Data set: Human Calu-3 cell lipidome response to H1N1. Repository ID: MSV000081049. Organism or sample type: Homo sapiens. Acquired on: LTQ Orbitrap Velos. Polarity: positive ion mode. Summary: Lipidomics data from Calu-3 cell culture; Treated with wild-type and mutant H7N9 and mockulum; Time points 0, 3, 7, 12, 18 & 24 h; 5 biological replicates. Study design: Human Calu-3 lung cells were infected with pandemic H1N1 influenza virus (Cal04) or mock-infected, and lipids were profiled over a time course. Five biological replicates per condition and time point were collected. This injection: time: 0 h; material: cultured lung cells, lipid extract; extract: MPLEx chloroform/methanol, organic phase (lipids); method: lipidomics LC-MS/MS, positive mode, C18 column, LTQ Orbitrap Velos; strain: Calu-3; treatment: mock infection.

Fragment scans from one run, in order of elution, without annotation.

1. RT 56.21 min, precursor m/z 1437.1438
Ion m/z | RelativeIntensity
:--- | :---
718.6473 | 96
719.6390 | 48
720.6145 | 100
732.6466 | 19
733.7471 | 10
734.7028 | 10
901.7072 | 10
902.7172 | 4
903.7789 | 4
1379.2214 | 5

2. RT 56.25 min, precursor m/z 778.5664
Ion m/z | RelativeIntensity
:--- | :---
385.3007 | 13
386.2787 | 30
387.3472 | 22
389.3445 | 36
390.2677 | 100
392.2253 | 57
393.2933 | 83
394.2761 | 46
637.5992 | 5
760.6575 | 52

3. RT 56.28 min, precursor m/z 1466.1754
Ion m/z | RelativeIntensity
:--- | :---
720.7655 | 100
721.6821 | 97
722.6398 | 26
734.7327 | 13
735.7372 | 11
744.6974 | 50
745.6718 | 65
746.6494 | 49
759.6660 | 13
928.7389 | 10

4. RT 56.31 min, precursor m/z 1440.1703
Ion m/z | RelativeIntensity
:--- | :---
718.6718 | 7
719.7614 | 11
720.6366 | 100
721.6338 | 15
722.7060 | 4
734.6506 | 16
903.7223 | 8
1381.2750 | 3

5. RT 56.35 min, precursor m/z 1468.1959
Ion m/z | RelativeIntensity
:--- | :---
720.6569 | 75
721.6222 | 100
722.6155 | 44
735.6715 | 14
745.7269 | 15
746.6481 | 78
747.6338 | 99
748.6544 | 40
760.6357 | 15
761.6852 | 21

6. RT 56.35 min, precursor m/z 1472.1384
Ion m/z | RelativeIntensity
:--- | :---
720.5947 | 35
722.5831 | 25
723.6016 | 39
748.6874 | 40
749.7136 | 40
750.7761 | 42
751.6512 | 28
1111.6224 | 87
1112.5000 | 100
1412.2601 | 27

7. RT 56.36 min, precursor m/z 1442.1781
Ion m/z | RelativeIntensity
:--- | :---
720.6564 | 87
721.6204 | 100
722.6431 | 27
734.6332 | 15
735.6553 | 18
736.6718 | 4
903.6764 | 7
904.7214 | 11
905.7568 | 3
1382.1786 | 6

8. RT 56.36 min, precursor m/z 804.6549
Ion m/z | RelativeIntensity
:--- | :---
124.9996 | 6
146.9818 | 3
184.0730 | 100
185.0767 | 13
186.0774 | 13

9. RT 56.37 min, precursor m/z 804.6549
Ion m/z | RelativeIntensity
:--- | :---
184.0766 | 70
386.3635 | 21
418.3196 | 30
419.3314 | 59
420.4035 | 21
605.6130 | 31
619.7145 | 96
745.6808 | 100
746.5776 | 21
786.6521 | 39

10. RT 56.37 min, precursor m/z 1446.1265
Ion m/z | RelativeIntensity
:--- | :---
563.5373 | 25
700.5951 | 16
720.7706 | 22
721.8873 | 30
722.7715 | 100
723.7032 | 25
724.6277 | 20
744.5269 | 18
770.0679 | 16
906.8589 | 22

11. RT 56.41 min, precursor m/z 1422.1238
Ion m/z | RelativeIntensity
:--- | :---
578.4745 | 16
579.5220 | 8
677.6469 | 11
703.6255 | 20
719.5468 | 16
720.6110 | 100
742.4336 | 22
913.9440 | 18
942.6292 | 9
1404.4661 | 9

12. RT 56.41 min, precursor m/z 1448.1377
Ion m/z | RelativeIntensity
:--- | :---
603.5471 | 8
604.6140 | 35
605.6949 | 9
744.7638 | 85
745.7063 | 57
746.6408 | 100
887.4587 | 12
968.0283 | 24
1243.5088 | 12
1319.0454 | 14

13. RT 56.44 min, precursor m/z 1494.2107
Ion m/z | RelativeIntensity
:--- | :---
720.6135 | 12
745.8427 | 7
746.6597 | 79
747.6375 | 100
748.6384 | 38
760.6541 | 13
761.6328 | 17
774.7107 | 9
929.7533 | 6
930.7443 | 10

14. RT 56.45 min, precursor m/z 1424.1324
Ion m/z | RelativeIntensity
:--- | :---
655.7739 | 12
720.7936 | 100
721.6315 | 24
722.5648 | 24
734.7199 | 24
916.7964 | 15
1350.2412 | 12
1361.8586 | 27
1364.9969 | 20
1405.1766 | 20

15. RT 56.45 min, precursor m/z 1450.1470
Ion m/z | RelativeIntensity
:--- | :---
703.7975 | 16
706.7570 | 67
718.6542 | 100
720.7152 | 46
730.6995 | 57
732.6781 | 65
744.6797 | 81
746.7062 | 89
747.7229 | 40
758.7396 | 20

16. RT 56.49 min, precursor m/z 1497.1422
Ion m/z | RelativeIntensity
:--- | :---
720.8647 | 19
722.6724 | 13
748.6743 | 12
749.7019 | 25
750.6324 | 18
1124.8317 | 53
1125.5059 | 43
1126.4424 | 60
1138.2452 | 100
1139.1062 | 57

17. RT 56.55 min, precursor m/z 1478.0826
Ion m/z | RelativeIntensity
:--- | :---
720.6016 | 100
721.6099 | 16
732.6205 | 26
733.6494 | 49
734.6132 | 27
746.6167 | 57
747.6176 | 45
758.6894 | 19
760.5797 | 83
774.7139 | 24

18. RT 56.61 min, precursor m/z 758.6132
Ion m/z | RelativeIntensity
:--- | :---
183.9838 | 90
294.2423 | 17
617.6059 | 100
634.6662 | 4
635.5580 | 5
699.5497 | 20
758.6084 | 14

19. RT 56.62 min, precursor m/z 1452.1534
Ion m/z | RelativeIntensity
:--- | :---
706.0337 | 10
706.6368 | 45
720.6312 | 100
732.6268 | 50
733.8541 | 15
734.6884 | 17
746.6678 | 58
747.6044 | 7
760.8301 | 17
915.6881 | 7

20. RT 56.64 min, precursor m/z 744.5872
Ion m/z | RelativeIntensity
:--- | :---
184.0550 | 100
504.5387 | 13
684.5482 | 11
685.7592 | 5

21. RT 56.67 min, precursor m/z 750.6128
Ion m/z | RelativeIntensity
:--- | :---
120.9661 | 6
164.0082 | 9
184.0731 | 100
185.0767 | 41
186.0775 | 43
187.0810 | 9
707.4977 | 6

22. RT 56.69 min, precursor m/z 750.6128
Ion m/z | RelativeIntensity
:--- | :---
184.0491 | 45
185.0440 | 49
186.0681 | 27
539.4521 | 12
587.4056 | 11
626.5635 | 37
691.4635 | 12
695.6364 | 12
707.6624 | 100
708.3444 | 28

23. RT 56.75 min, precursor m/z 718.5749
Ion m/z | RelativeIntensity
:--- | :---
184.0857 | 100
478.5003 | 17

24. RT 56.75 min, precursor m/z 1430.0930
Ion m/z | RelativeIntensity
:--- | :---
339.3181 | 14
364.3311 | 10
390.3540 | 40
462.5172 | 4
561.5684 | 5
587.5838 | 13
702.7036 | 44
710.6224 | 9
728.6615 | 100
950.9496 | 34

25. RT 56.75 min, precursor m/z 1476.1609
Ion m/z | RelativeIntensity
:--- | :---
184.0730 | 100
331.2928 | 6
345.3865 | 5
637.3853 | 5
721.5340 | 6
811.6980 | 6
833.4151 | 7
1263.9749 | 13
1298.3124 | 20
1336.9000 | 6

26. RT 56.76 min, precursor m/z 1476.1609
Ion m/z | RelativeIntensity
:--- | :---
718.7469 | 23
730.6138 | 33
732.6056 | 53
744.7268 | 59
746.7130 | 100
747.6313 | 41
748.6602 | 19
758.5734 | 62
772.7063 | 30
774.6762 | 25

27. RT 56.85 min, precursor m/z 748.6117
Ion m/z | RelativeIntensity
:--- | :---
184.0009 | 100
185.0076 | 26
185.9919 | 12

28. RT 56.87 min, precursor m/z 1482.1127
Ion m/z | RelativeIntensity
:--- | :---
720.6051 | 66
721.6409 | 100
734.6981 | 23
735.7380 | 42
747.7531 | 41
748.6971 | 20
760.7010 | 42
761.6649 | 42
762.7191 | 15
775.6721 | 12

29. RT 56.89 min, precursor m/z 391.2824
Ion m/z | RelativeIntensity
:--- | :---
149.0230 | 16
293.3029 | 93
294.3156 | 11
391.2795 | 100

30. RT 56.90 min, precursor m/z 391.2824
Ion m/z | RelativeIntensity
:--- | :---
149.1035 | 11
205.2579 | 4
207.2068 | 6
261.0832 | 5
279.2188 | 4
293.3634 | 72
294.3249 | 100

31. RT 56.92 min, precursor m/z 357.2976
Ion m/z | RelativeIntensity
:--- | :---
115.0388 | 100
259.1316 | 12
301.7754 | 5
318.1121 | 5
321.8884 | 5
337.7300 | 6
346.9621 | 6

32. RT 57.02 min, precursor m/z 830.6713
Ion m/z | RelativeIntensity
:--- | :---
184.0743 | 100
184.9333 | 4
465.4477 | 4
484.4550 | 4
491.4587 | 5
645.7531 | 11
689.6967 | 18
771.6768 | 41
787.7651 | 16
813.0596 | 12

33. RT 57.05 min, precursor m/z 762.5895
Ion m/z | RelativeIntensity
:--- | :---
184.1063 | 100
185.0888 | 22
186.0418 | 13
294.3250 | 20
320.3750 | 25
322.3170 | 23
379.4339 | 15
465.4443 | 13
664.6973 | 14
719.4446 | 15

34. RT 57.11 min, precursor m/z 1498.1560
Ion m/z | RelativeIntensity
:--- | :---
746.6443 | 21
747.7843 | 49
748.5594 | 63
749.7964 | 100
750.8090 | 32
762.6713 | 17
769.8730 | 16
776.9383 | 22
1125.9635 | 28
1144.6340 | 22

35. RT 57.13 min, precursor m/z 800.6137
Ion m/z | RelativeIntensity
:--- | :---
184.0691 | 84
414.4298 | 6
440.3549 | 6
478.4158 | 10
489.4345 | 13
536.4379 | 4
677.9370 | 12
702.4719 | 6
709.8008 | 13
757.5157 | 100

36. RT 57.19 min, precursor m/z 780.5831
Ion m/z | RelativeIntensity
:--- | :---
389.3143 | 28
392.3165 | 64
393.3299 | 61
394.3397 | 38
600.6292 | 62
602.6411 | 22
618.7654 | 56
639.6238 | 25
721.5054 | 100
762.6305 | 50

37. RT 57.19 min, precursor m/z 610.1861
Ion m/z | RelativeIntensity
:--- | :---
149.0453 | 16
221.0849 | 30
239.0956 | 14
281.0520 | 15
285.0106 | 19
299.0625 | 18
355.0710 | 100
356.0717 | 30
400.9856 | 11
415.0380 | 12

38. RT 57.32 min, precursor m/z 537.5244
Ion m/z | RelativeIntensity
:--- | :---
141.1279 | 41
155.1603 | 48
169.1980 | 23
221.2783 | 17
225.2188 | 97
239.2825 | 18
257.2382 | 13
263.2977 | 100
297.2584 | 60
520.0674 | 36

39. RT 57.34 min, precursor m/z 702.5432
Ion m/z | RelativeIntensity
:--- | :---
339.2138 | 25
364.2503 | 100
390.3322 | 3
392.2568 | 8
684.5551 | 18

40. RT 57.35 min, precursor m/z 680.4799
Ion m/z | RelativeIntensity
:--- | :---
222.2586 | 12
283.2135 | 10
297.3221 | 10
309.2280 | 14
311.3329 | 12
589.5344 | 8
620.5271 | 11
662.5409 | 18
663.6048 | 100
664.5327 | 20

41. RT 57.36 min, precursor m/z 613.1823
Ion m/z | RelativeIntensity
:--- | :---
221.0447 | 5
283.1752 | 4
284.2192 | 5
355.0263 | 34
356.0620 | 69
357.0681 | 58
358.1559 | 100
372.1582 | 9
373.4309 | 5
580.2213 | 12

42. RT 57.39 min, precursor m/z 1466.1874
Ion m/z | RelativeIntensity
:--- | :---
718.7050 | 4
719.8466 | 4
720.6464 | 88
734.6606 | 16
746.6793 | 100
747.7664 | 9
760.6450 | 15
903.7399 | 8
929.6768 | 11
1407.1692 | 8

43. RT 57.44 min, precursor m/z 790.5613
Ion m/z | RelativeIntensity
:--- | :---
184.1675 | 100
466.3435 | 11
505.3363 | 14
508.2008 | 10
526.3149 | 9
605.6871 | 10
649.7801 | 10
667.4572 | 23
692.6302 | 22
731.5520 | 39

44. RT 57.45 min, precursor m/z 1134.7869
Ion m/z | RelativeIntensity
:--- | :---
464.5233 | 22
659.6567 | 11
790.9149 | 11
794.8768 | 13
930.0375 | 15
982.6576 | 11
1061.0947 | 13
1075.9832 | 12
1116.8977 | 100
1134.7828 | 88

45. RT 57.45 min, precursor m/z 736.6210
Ion m/z | RelativeIntensity
:--- | :---
146.9816 | 8
184.0730 | 100
185.0767 | 25
186.0774 | 10
590.5567 | 6
612.5391 | 4

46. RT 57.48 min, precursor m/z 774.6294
Ion m/z | RelativeIntensity
:--- | :---
183.9892 | 100
184.9778 | 21
185.9794 | 10
731.5051 | 16

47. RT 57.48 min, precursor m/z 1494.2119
Ion m/z | RelativeIntensity
:--- | :---
721.6758 | 7
746.6714 | 89
747.6500 | 100
748.6304 | 24
760.6829 | 13
761.6736 | 16
772.6320 | 7
773.6318 | 10
929.6949 | 7
930.7175 | 10

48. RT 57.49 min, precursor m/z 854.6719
Ion m/z | RelativeIntensity
:--- | :---
184.0301 | 98
294.1193 | 69
477.5651 | 34
490.5059 | 72
589.6478 | 30
671.5736 | 68
795.2090 | 100
795.8921 | 93
836.6581 | 68
837.7559 | 89

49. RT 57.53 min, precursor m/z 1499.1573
Ion m/z | RelativeIntensity
:--- | :---
605.7436 | 67
606.5824 | 29
607.7352 | 9
613.6223 | 71
746.5639 | 68
747.5656 | 22
748.6818 | 17
753.7921 | 39
754.5781 | 100
772.6881 | 21

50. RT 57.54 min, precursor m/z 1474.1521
Ion m/z | RelativeIntensity
:--- | :---
587.6276 | 7
605.5771 | 100
727.9655 | 4
728.7079 | 37
745.8223 | 5
746.5850 | 67
772.5499 | 4
994.8979 | 5
997.0480 | 8
1333.2760 | 4

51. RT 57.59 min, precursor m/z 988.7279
Ion m/z | RelativeIntensity
:--- | :---
367.2702 | 37
385.1129 | 56
718.8103 | 51
743.8396 | 100
809.1489 | 47
826.8943 | 72
929.2786 | 46
952.8267 | 46
968.3254 | 70
970.9343 | 51

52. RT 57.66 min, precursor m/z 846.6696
Ion m/z | RelativeIntensity
:--- | :---
184.0762 | 23
464.4756 | 16
492.4796 | 4
562.4793 | 5
565.7407 | 4
704.9448 | 7
705.7135 | 18
723.5657 | 4
786.9846 | 18
787.6915 | 100

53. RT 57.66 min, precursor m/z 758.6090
Ion m/z | RelativeIntensity
:--- | :---
165.9349 | 4
184.0529 | 100
399.3555 | 6
504.2951 | 8
634.6947 | 14
635.5908 | 12
740.9075 | 11

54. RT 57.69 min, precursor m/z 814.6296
Ion m/z | RelativeIntensity
:--- | :---
184.1617 | 100
504.4187 | 7
754.7719 | 4
755.7109 | 12
756.7848 | 5

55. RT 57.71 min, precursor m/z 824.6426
Ion m/z | RelativeIntensity
:--- | :---
183.9854 | 100
185.0327 | 21
186.0539 | 11
262.0433 | 8
439.3390 | 4
537.5018 | 7
540.2641 | 5
641.5426 | 4
765.5721 | 23
815.0715 | 3

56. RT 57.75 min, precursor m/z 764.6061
Ion m/z | RelativeIntensity
:--- | :---
184.0736 | 45
184.9939 | 23
262.2468 | 48
264.2696 | 10
572.6241 | 12
577.8824 | 8
584.7646 | 100
586.6149 | 20
602.7620 | 40
666.5393 | 41

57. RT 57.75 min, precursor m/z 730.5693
Ion m/z | RelativeIntensity
:--- | :---
184.0730 | 100
337.2744 | 9
338.2771 | 13
339.2867 | 15
340.2921 | 12
341.2962 | 7
365.3053 | 4
366.3076 | 8
367.3106 | 8
589.5552 | 24

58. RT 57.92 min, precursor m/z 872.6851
Ion m/z | RelativeIntensity
:--- | :---
308.1217 | 20
464.3840 | 100
574.4034 | 29
589.2786 | 27
590.5157 | 26
689.6571 | 19
774.7297 | 29
813.7767 | 29
854.9187 | 51
856.3169 | 33

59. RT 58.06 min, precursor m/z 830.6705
Ion m/z | RelativeIntensity
:--- | :---
184.0605 | 100
310.2831 | 18
489.1489 | 43
490.1064 | 16
491.2609 | 59
547.0233 | 34
771.5565 | 20
784.9763 | 17
798.9691 | 10
800.6283 | 11

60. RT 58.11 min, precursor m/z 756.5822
Ion m/z | RelativeIntensity
:--- | :---
146.9815 | 25
184.0729 | 100
363.2893 | 23
364.2925 | 39
365.2950 | 23
392.3238 | 16
393.3267 | 13
551.5416 | 20
697.5134 | 64
756.5903 | 23

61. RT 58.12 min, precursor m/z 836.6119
Ion m/z | RelativeIntensity
:--- | :---
95.0856 | 7
97.1012 | 4
109.1013 | 5
135.1168 | 3
146.9817 | 100
184.0730 | 31
293.2833 | 3
467.2529 | 5
631.5654 | 21
653.5452 | 18

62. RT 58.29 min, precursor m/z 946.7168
Ion m/z | RelativeIntensity
:--- | :---
416.4448 | 21
602.7534 | 20
763.6132 | 18
887.0886 | 40
887.7188 | 23
888.4902 | 38
902.9467 | 22
926.5244 | 28
929.0518 | 48
946.7106 | 100

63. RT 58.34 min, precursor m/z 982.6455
Ion m/z | RelativeIntensity
:--- | :---
357.0272 | 80
640.7245 | 100
642.6305 | 80
837.7142 | 67
840.8505 | 59
858.7067 | 78
859.5272 | 60
881.4763 | 71
963.8019 | 84
964.4414 | 95

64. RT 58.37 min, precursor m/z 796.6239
Ion m/z | RelativeIntensity
:--- | :---
184.0358 | 100
655.6613 | 19
736.6233 | 3
737.6122 | 15

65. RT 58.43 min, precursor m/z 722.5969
Ion m/z | RelativeIntensity
:--- | :---
124.9997 | 6
184.0730 | 100
185.0766 | 26
186.0775 | 11

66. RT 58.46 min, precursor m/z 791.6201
Ion m/z | RelativeIntensity
:--- | :---
124.9996 | 4
184.0730 | 100
185.0766 | 32
186.0773 | 22

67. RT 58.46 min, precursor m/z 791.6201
Ion m/z | RelativeIntensity
:--- | :---
183.9999 | 100
185.0451 | 49
186.0409 | 21
187.0286 | 9
605.8890 | 4
606.7426 | 40
693.6086 | 13
732.5199 | 9
748.6904 | 4
773.6926 | 3

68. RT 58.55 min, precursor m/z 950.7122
Ion m/z | RelativeIntensity
:--- | :---
632.9492 | 34
682.4617 | 29
768.7058 | 45
787.1292 | 32
827.7354 | 45
836.9146 | 30
890.7101 | 60
891.8938 | 69
908.5980 | 31
932.7883 | 100

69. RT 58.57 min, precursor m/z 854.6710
Ion m/z | RelativeIntensity
:--- | :---
184.0434 | 26
490.5046 | 16
515.2172 | 21
669.6559 | 38
671.6649 | 32
794.7592 | 17
795.5906 | 100
796.6305 | 14
816.2070 | 14
836.6910 | 46

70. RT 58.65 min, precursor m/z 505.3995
Ion m/z | RelativeIntensity
:--- | :---
271.2390 | 2
351.2638 | 3
431.3616 | 4
446.3267 | 13
455.5481 | 4
487.3477 | 6
494.3331 | 3
495.4061 | 2
498.1992 | 3
505.4065 | 100

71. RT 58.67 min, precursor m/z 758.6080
Ion m/z | RelativeIntensity
:--- | :---
184.0067 | 100
490.5232 | 3
504.4801 | 4
635.6752 | 3
699.4739 | 16
740.3501 | 4

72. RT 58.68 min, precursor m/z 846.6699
Ion m/z | RelativeIntensity
:--- | :---
184.0433 | 31
464.5384 | 15
639.6869 | 14
663.6257 | 11
705.6694 | 22
723.5623 | 11
748.7222 | 9
786.7263 | 20
787.7356 | 100
803.7029 | 13

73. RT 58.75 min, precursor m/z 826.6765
Ion m/z | RelativeIntensity
:--- | :---
184.0427 | 6
561.4919 | 7
643.7066 | 10
670.8796 | 4
696.2172 | 5
767.5951 | 100
789.1644 | 4
799.7379 | 4
808.6354 | 13
810.4650 | 6

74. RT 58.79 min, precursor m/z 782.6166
Ion m/z | RelativeIntensity
:--- | :---
146.9816 | 12
184.0729 | 13
252.2683 | 16
264.2681 | 100
282.2786 | 8
590.5865 | 9
602.5859 | 37
604.6011 | 10
620.5958 | 8
723.5306 | 16

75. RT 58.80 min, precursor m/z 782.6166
Ion m/z | RelativeIntensity
:--- | :---
393.3207 | 7
394.3216 | 5
590.6467 | 7
599.5847 | 6
602.5863 | 100
604.6724 | 11
620.5967 | 46
641.6731 | 5
723.5330 | 87
764.6365 | 6

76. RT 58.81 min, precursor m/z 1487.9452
Ion m/z | RelativeIntensity
:--- | :---
709.6587 | 41
718.6663 | 23
742.7701 | 81
744.8033 | 57
758.7648 | 17
768.7137 | 100
769.8677 | 15
1342.0114 | 16
1384.1711 | 22
1479.5878 | 19

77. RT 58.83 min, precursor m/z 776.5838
Ion m/z | RelativeIntensity
:--- | :---
184.0457 | 18
186.0697 | 8
414.2935 | 7
483.3451 | 4
509.5303 | 3
591.7366 | 5
635.7227 | 21
653.7017 | 13
733.5568 | 100
758.7297 | 6

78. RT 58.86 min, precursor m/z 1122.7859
Ion m/z | RelativeIntensity
:--- | :---
509.6660 | 39
562.4027 | 64
611.9667 | 30
818.4102 | 39
884.7072 | 33
954.0430 | 53
1079.0995 | 81
1079.9756 | 34
1104.8318 | 100
1106.0146 | 84

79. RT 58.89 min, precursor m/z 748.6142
Ion m/z | RelativeIntensity
:--- | :---
184.0805 | 100
185.0636 | 17
186.0387 | 9
625.6458 | 5

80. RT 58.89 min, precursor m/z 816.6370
Ion m/z | RelativeIntensity
:--- | :---
184.0193 | 100
185.0018 | 30
186.0527 | 9
631.6686 | 4
675.5618 | 4
757.6392 | 15
816.6272 | 12

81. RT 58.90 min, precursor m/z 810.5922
Ion m/z | RelativeIntensity
:--- | :---
627.5822 | 16
628.8304 | 6
629.6718 | 15
630.6578 | 50
632.7646 | 6
647.7462 | 5
648.7355 | 25
751.5562 | 100

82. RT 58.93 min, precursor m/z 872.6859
Ion m/z | RelativeIntensity
:--- | :---
309.9405 | 25
464.4010 | 64
490.5275 | 52
492.4548 | 21
687.6542 | 35
689.6710 | 22
812.7582 | 35
813.6366 | 100
854.7056 | 34
855.7494 | 22

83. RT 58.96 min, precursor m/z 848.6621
Ion m/z | RelativeIntensity
:--- | :---
184.0729 | 100
848.6572 | 57

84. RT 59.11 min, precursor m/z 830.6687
Ion m/z | RelativeIntensity
:--- | :---
184.0600 | 100
446.4592 | 99
490.1967 | 30
546.3687 | 28
617.4759 | 23
632.6573 | 24
647.8071 | 41
689.6294 | 29
736.6897 | 25
771.5338 | 27

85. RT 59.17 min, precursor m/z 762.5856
Ion m/z | RelativeIntensity
:--- | :---
183.9919 | 100
185.0213 | 18
185.9937 | 4
577.5602 | 11
621.6992 | 13

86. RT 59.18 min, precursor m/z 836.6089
Ion m/z | RelativeIntensity
:--- | :---
146.9816 | 100
184.0730 | 99
467.2521 | 4
631.5652 | 37
653.5460 | 73
777.5370 | 13
836.5988 | 5

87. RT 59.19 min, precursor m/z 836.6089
Ion m/z | RelativeIntensity
:--- | :---
653.5309 | 21
777.5751 | 100

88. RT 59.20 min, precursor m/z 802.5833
Ion m/z | RelativeIntensity
:--- | :---
184.0209 | 24
414.3349 | 6
491.3120 | 4
509.3733 | 5
661.7347 | 10
679.7563 | 7
759.5520 | 100
761.5740 | 4

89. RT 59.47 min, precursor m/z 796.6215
Ion m/z | RelativeIntensity
:--- | :---
184.0046 | 100
528.3331 | 4
591.6276 | 4
613.6342 | 6
616.6113 | 6
673.3883 | 3
736.5770 | 6
737.5853 | 32
738.2781 | 3

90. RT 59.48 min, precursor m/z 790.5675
Ion m/z | RelativeIntensity
:--- | :---
184.0494 | 100
185.0210 | 27
186.0185 | 10
605.6824 | 45
692.6060 | 3
731.5564 | 3

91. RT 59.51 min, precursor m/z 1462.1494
Ion m/z | RelativeIntensity
:--- | :---
392.2998 | 26
393.2679 | 11
589.7157 | 10
590.5406 | 10
730.7246 | 49
731.7031 | 100
732.6714 | 45
981.3693 | 10
982.0126 | 15
982.9973 | 17

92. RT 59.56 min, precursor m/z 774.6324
Ion m/z | RelativeIntensity
:--- | :---
184.0102 | 100
185.0079 | 18
186.0762 | 6
731.5405 | 7

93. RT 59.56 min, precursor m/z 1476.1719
Ion m/z | RelativeIntensity
:--- | :---
367.4161 | 3
392.3776 | 12
589.6420 | 4
605.5999 | 100
716.6941 | 4
730.6412 | 32
731.7560 | 3
745.3773 | 8
746.6047 | 83
996.9624 | 27

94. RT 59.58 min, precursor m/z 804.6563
Ion m/z | RelativeIntensity
:--- | :---
184.0334 | 51
385.3862 | 33
420.3948 | 78
520.3781 | 8
619.5666 | 27
681.6494 | 8
706.6952 | 8
745.5435 | 14
761.7039 | 100
786.7990 | 50

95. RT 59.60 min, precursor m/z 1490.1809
Ion m/z | RelativeIntensity
:--- | :---
619.5895 | 20
718.7089 | 34
719.6947 | 21
720.6919 | 20
744.6017 | 95
745.6133 | 47
746.6732 | 100
747.7177 | 65
760.8005 | 47
772.6740 | 57

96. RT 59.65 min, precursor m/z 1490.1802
Ion m/z | RelativeIntensity
:--- | :---
619.6736 | 20
718.6472 | 34
730.6720 | 13
732.7739 | 11
744.6124 | 68
746.5762 | 100
760.6043 | 51
770.6989 | 13
772.6321 | 59
786.6683 | 22

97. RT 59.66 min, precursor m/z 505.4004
Ion m/z | RelativeIntensity
:--- | :---
253.0797 | 35
394.1454 | 13
445.3538 | 100
446.2551 | 14
447.4668 | 46
487.4868 | 16
502.1497 | 71

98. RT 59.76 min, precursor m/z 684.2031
Ion m/z | RelativeIntensity
:--- | :---
149.0449 | 36
221.0844 | 40
225.0428 | 32
239.0949 | 18
285.0096 | 26
299.0616 | 18
341.0179 | 72
355.0702 | 59
359.0284 | 100
429.0886 | 28

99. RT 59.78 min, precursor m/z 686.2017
Ion m/z | RelativeIntensity
:--- | :---
149.0447 | 100
221.0841 | 64
225.0426 | 66
285.0093 | 54
341.0173 | 62
342.0177 | 33
343.0157 | 59
359.0280 | 83
360.0284 | 47
361.0259 | 86

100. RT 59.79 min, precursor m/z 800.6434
Ion m/z | RelativeIntensity
:--- | :---
184.0201 | 100
185.0787 | 13
741.5992 | 7
782.7141 | 4

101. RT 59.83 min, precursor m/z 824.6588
Ion m/z | RelativeIntensity
:--- | :---
184.0207 | 100
185.0337 | 3
641.6854 | 5
765.5847 | 17

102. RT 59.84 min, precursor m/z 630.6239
Ion m/z | RelativeIntensity
:--- | :---
252.2685 | 13
264.2683 | 100
282.2789 | 23
612.6072 | 4
630.6176 | 4

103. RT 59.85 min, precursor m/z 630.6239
Ion m/z | RelativeIntensity
:--- | :---
264.2483 | 64
282.2510 | 13
408.3676 | 4
600.6475 | 13
612.6205 | 100
630.6322 | 22

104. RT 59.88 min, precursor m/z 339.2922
Ion m/z | RelativeIntensity
:--- | :---
81.0869 | 7
109.0674 | 8
121.1225 | 11
135.0836 | 20
139.1174 | 5
151.1884 | 6
163.1141 | 8
165.1300 | 7
247.2178 | 44
265.1999 | 100

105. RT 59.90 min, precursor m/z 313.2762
Ion m/z | RelativeIntensity
:--- | :---
109.1219 | 22
111.1099 | 12
123.1406 | 13
137.1483 | 7
139.1425 | 5
179.0896 | 4
239.2677 | 78
257.2394 | 100

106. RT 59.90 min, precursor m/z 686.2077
Ion m/z | RelativeIntensity
:--- | :---
149.0449 | 74
221.0845 | 41
225.0431 | 41
287.0071 | 39
343.0157 | 69
359.0299 | 35
360.0290 | 39
361.0265 | 100
362.0264 | 44
363.0241 | 41

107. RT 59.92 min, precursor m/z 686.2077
Ion m/z | RelativeIntensity
:--- | :---
189.1693 | 21
319.0733 | 51
347.0912 | 36
405.8914 | 21
532.5916 | 100
588.4679 | 35
629.3478 | 97
673.0438 | 18
675.3027 | 81

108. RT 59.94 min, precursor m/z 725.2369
Ion m/z | RelativeIntensity
:--- | :---
577.7023 | 13
578.6005 | 100
579.6345 | 41
599.9879 | 20
600.6603 | 73
601.6657 | 61
604.9254 | 12
627.5385 | 13
680.7504 | 21
714.1023 | 13

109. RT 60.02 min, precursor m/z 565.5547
Ion m/z | RelativeIntensity
:--- | :---
141.1048 | 51
281.2468 | 100
297.1829 | 41
309.3648 | 46
361.1983 | 34
476.9893 | 39
478.0549 | 33
509.3168 | 84
525.4815 | 35
547.6378 | 61

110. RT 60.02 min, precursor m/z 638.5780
Ion m/z | RelativeIntensity
:--- | :---
283.2628 | 100
311.2941 | 100

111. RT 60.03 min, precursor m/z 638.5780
Ion m/z | RelativeIntensity
:--- | :---
283.2393 | 90
311.2641 | 100
339.3455 | 3
356.3615 | 4
620.6591 | 4

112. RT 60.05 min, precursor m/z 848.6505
Ion m/z | RelativeIntensity
:--- | :---
184.0802 | 100
462.3808 | 4
490.6990 | 4
491.3799 | 3
641.6555 | 9
665.5824 | 18
684.6642 | 3
788.8287 | 15
789.6687 | 55
830.7463 | 13

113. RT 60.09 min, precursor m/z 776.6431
Ion m/z | RelativeIntensity
:--- | :---
184.0731 | 100
185.0767 | 22
186.0774 | 11
652.5998 | 8

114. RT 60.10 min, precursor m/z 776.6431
Ion m/z | RelativeIntensity
:--- | :---
184.0124 | 73
185.0248 | 18
186.0420 | 8
652.7054 | 100
653.6207 | 4

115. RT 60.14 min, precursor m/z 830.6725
Ion m/z | RelativeIntensity
:--- | :---
184.1208 | 100
185.1545 | 16
503.3663 | 17
545.7328 | 18
565.5707 | 13
645.3970 | 19
689.6841 | 19
770.4539 | 25
786.4396 | 26
795.9933 | 13

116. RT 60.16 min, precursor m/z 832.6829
Ion m/z | RelativeIntensity
:--- | :---
183.9696 | 70
414.9461 | 18
446.4627 | 100
581.2978 | 23
594.5266 | 15
626.5386 | 26
773.7555 | 35
800.6106 | 16
803.7596 | 29
814.7253 | 37

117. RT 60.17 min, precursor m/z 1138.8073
Ion m/z | RelativeIntensity
:--- | :---
498.5337 | 12
512.4667 | 11
517.4602 | 13
591.1211 | 12
779.0166 | 17
908.7689 | 15
992.7393 | 13
1006.9435 | 11
1106.5699 | 11
1120.9353 | 100

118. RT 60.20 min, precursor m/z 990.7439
Ion m/z | RelativeIntensity
:--- | :---
279.9898 | 26
355.9300 | 26
390.0977 | 30
853.6475 | 32
909.5947 | 50
930.4661 | 60
932.8917 | 100
933.8134 | 26
972.8538 | 43
973.8580 | 36
